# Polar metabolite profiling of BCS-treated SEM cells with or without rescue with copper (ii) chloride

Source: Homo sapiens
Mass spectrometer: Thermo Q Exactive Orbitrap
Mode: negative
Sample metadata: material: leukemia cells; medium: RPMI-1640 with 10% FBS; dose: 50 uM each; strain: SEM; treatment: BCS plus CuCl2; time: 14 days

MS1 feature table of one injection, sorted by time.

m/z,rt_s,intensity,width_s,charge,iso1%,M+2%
944.026,1116,3.6e5,12,-,-,-
789.743,1116,3.6e5,16,-,-,-
417.862,1116,3.6e5,4,-,-,-
378.886,1116,3.4e5,16,-,-,-
101.989,1116,3.3e5,18,-,-,-
865.731,1116,3.3e5,6,-,-,-
590.816,1116,3.0e5,16,-,-,-
637.296,1116,2.4e5,13,-,-,-
401.084,1116,2.4e5,13,-,-,-
402.372,1116,2.2e5,13,-,-,-
228.913,1116,2.0e5,23,-,-,-
335.062,1116,1.8e5,18,3,77,-
434.855,1116,1.2e5,4,-,-,-
548.829,1117,4.2e5,19,-,-,-
527.330,1117,2.5e5,5,2,76,-
697.108,1117,1.2e5,6,-,-,-
203.987,1118,8.2e5,29,-,-,-
237.932,1118,7.8e5,22,-,-,-
895.374,1118,6.4e5,20,-,-,-
402.884,1118,5.0e5,22,-,-,-
772.751,1118,4.4e5,20,-,-,-
294.886,1118,4.1e5,7,-,-,-
439.863,1118,3.0e5,13,-,-,-
601.805,1118,2.1e5,13,-,-,-
182.005,1118,2.0e5,15,-,-,-
393.982,1118,1.1e5,15,-,-,-
333.899,1119,1.5e5,9,-,-,-
189.943,1119,9.8e5,26,-,-,-
162.953,1119,9.0e5,12,-,-,-
188.930,1119,2.8e5,6,-,-,-
419.866,1119,1.8e5,3,-,-,-
374.888,1119,1.3e5,6,-,-,-
220.179,1121,3.3e5,4,-,-,-
141.982,1121,2.6e5,10,-,-,-
229.021,1121,2.3e5,12,-,-,-
142.982,1121,2.3e5,19,-,-,-
295.035,1121,1.5e5,7,-,-,-
331.894,1121,1.2e5,5,-,-,-
211.953,1122,1.9e5,9,-,-,-
150.962,1122,1.2e5,6,-,-,-
266.929,1123,4.1e5,19,-,-,-
527.330,1123,1.7e5,3,-,-,-
180.958,1123,1.6e5,19,-,-,-
388.887,1123,1.2e5,7,-,-,-
162.970,1125,2.1e5,12,-,-,-
240.950,1125,1.4e5,18,-,-,-
229.027,1126,1.6e5,9,-,-,-
162.953,1128,4.2e5,7,-,-,-
895.707,1128,1.2e5,6,-,-,-
222.915,1128,1.0e5,10,-,-,-
200.957,1131,2.7e5,25,-,-,-
134.986,1132,1.7e5,25,-,-,-
587.799,1132,1.1e5,8,-,-,-
746.747,1134,2.1e5,8,-,-,-
640.782,1134,2.0e5,6,-,-,-
779.735,1134,1.9e5,7,-,-,-
852.716,1134,1.5e5,6,-,-,-
799.731,1134,1.5e5,7,-,-,-
832.716,1134,1.2e5,6,-,-,-
156.943,1134,1.1e5,20,-,-,-
673.770,1135,2.4e5,7,1,20,-
693.766,1135,2.3e5,6,1,20,-
726.751,1135,2.2e5,8,-,-,-
620.786,1135,2.1e5,6,1,16,-
946.671,1135,1.7e5,6,-,-,-
567.802,1135,1.5e5,6,-,-,-
408.855,1137,4.1e5,9,1,8,-
522.806,1137,3.2e5,9,-,-,-
681.756,1137,1.5e5,5,-,-,-
75.009,1137,1.7e6,15,-,-,-
456.834,1137,5.6e5,9,1,5,-
628.773,1137,4.4e5,6,1,11,5
355.873,1137,3.5e5,6,-,-,-
375.869,1137,3.0e5,9,1,10,-
840.706,1137,2.8e5,8,1,18,-
734.738,1137,2.4e5,8,-,-,-
562.800,1137,2.1e5,8,-,-,-
648.769,1137,1.3e5,6,1,48,-
656.756,1137,1.1e5,5,1,23,-
416.842,1138,1.2e6,9,1,5,6
689.744,1138,1.2e5,5,-,-,-
310.878,1138,1.6e6,9,1,3,6
350.870,1138,1.2e6,9,1,3,-
644.747,1138,1.9e5,5,1,22,-
636.760,1138,1.3e5,5,-,-,-
288.896,1138,1.2e5,10,-,-,-
116.928,1138,1.1e5,14,-,-,-
538.780,1140,2.2e5,6,-,-,-
578.774,1140,1.0e5,7,-,-,-
178.934,1140,1.7e6,12,-,-,-
432.816,1140,6.8e5,6,1,8,13
472.808,1140,3.4e5,6,-,-,-
424.829,1140,2.1e5,5,-,-,-
660.721,1140,1.4e5,5,1,29,-
363.860,1140,1.3e5,6,-,-,-
222.924,1140,1.3e5,12,-,-,-
284.898,1140,1.1e5,9,-,-,-
366.844,1141,6.7e5,6,1,4,14
554.755,1141,1.5e5,6,-,-,-
326.852,1141,1.1e6,8,1,3,13
448.790,1141,4.9e5,6,1,8,17
488.782,1141,2.0e5,6,-,-,-
180.932,1141,1.2e5,11,-,-,-
260.880,1143,2.0e6,9,1,3,14
94.993,1143,6.5e5,23,-,-,-
382.818,1143,5.3e5,8,1,8,23
570.729,1143,1.6e5,6,-,-,-
504.756,1144,1.7e5,7,-,-,-
182.931,1144,1.1e6,23,-,-,-
342.826,1144,1.0e6,11,1,4,19
156.952,1144,8.9e5,21,-,-,-
464.764,1144,4.9e5,8,1,6,35
586.703,1144,2.0e5,6,-,-,-
602.676,1144,1.7e5,9,-,-,-
520.729,1144,1.5e5,9,-,-,-
140.940,1144,1.4e5,21,-,-,-
304.870,1144,1.2e5,9,-,-,-
200.942,1146,9.2e5,20,-,-,-
398.792,1146,5.9e5,11,1,5,30
480.738,1146,5.8e5,11,-,-,-
221.891,1146,1.3e5,20,-,-,-
298.877,1146,1.0e5,18,-,-,-
482.735,1147,1.7e5,13,-,-,-
222.885,1147,8.3e5,20,-,-,-
536.702,1147,1.5e5,15,-,-,-
618.652,1147,1.5e5,23,-,-,-
194.908,1149,5.0e5,20,-,-,-
580.695,1149,1.3e5,15,-,-,-
360.798,1151,3.7e5,22,1,7,-
320.844,1151,3.1e5,21,-,-,-
458.756,1151,1.7e5,21,-,-,-
116.955,1151,1.0e5,8,-,-,-
358.800,1152,1.4e6,20,-,-,-
374.774,1152,1.4e6,18,-,-,-
118.958,1152,1.2e6,23,-,-,-
336.818,1152,1.1e6,17,1,4,29
414.766,1152,6.9e5,24,1,4,36
496.711,1152,5.6e5,23,-,-,-
74.968,1152,3.0e5,26,-,-,-
260.905,1152,2.7e5,9,-,-,-
596.669,1152,2.2e5,21,-,-,-
498.709,1152,2.2e5,23,-,-,-
420.800,1152,1.2e5,22,-,-,-
636.623,1152,1.1e5,18,-,-,-
98.949,1152,1.1e5,8,-,-,-
392.785,1152,1.1e5,17,-,-,-
438.772,1153,1.5e5,17,-,-,-
200.903,1154,4.3e5,20,-,-,-
156.914,1154,3.6e5,20,-,-,-
474.729,1154,2.6e5,18,-,-,-
634.626,1154,1.8e5,20,-,-,-
552.677,1154,1.3e5,21,-,-,-
116.955,1154,1.1e5,15,-,-,-
130.975,1154,1.0e5,21,-,-,-
598.667,1155,1.0e5,21,-,-,-
294.826,1155,8.0e5,17,-,-,-
430.740,1155,5.5e5,17,1,4,42
376.772,1155,5.5e5,16,-,-,-
172.926,1155,4.7e5,21,-,-,-
240.857,1155,1.6e5,18,-,-,-
314.851,1155,1.3e5,20,-,-,-
512.685,1156,4.4e5,18,1,10,47
612.645,1156,1.5e5,16,-,-,-
139.976,1157,1.1e6,21,-,-,-
216.916,1157,9.2e5,20,-,-,-
162.948,1157,4.4e5,26,-,-,-
436.774,1157,3.7e5,18,-,-,-
218.914,1157,1.4e5,20,-,-,-
476.727,1157,1.1e5,19,-,-,-
298.862,1158,2.4e5,16,-,-,-
254.872,1158,2.2e5,19,-,-,-
210.882,1158,2.1e5,18,-,-,-
97.984,1158,1.6e5,26,-,-,-
166.054,1167,4.8e5,48,-,-,-
464.764,1176,1.2e5,17,-,-,-
166.054,1180,5.2e5,12,-,-,-
382.818,1181,1.8e5,15,-,-,-
326.852,1181,2.4e5,20,-,-,-
366.845,1183,1.2e5,22,-,-,-
166.054,1186,5.4e5,12,-,-,-
101.061,1189,3.7e5,25,-,-,-
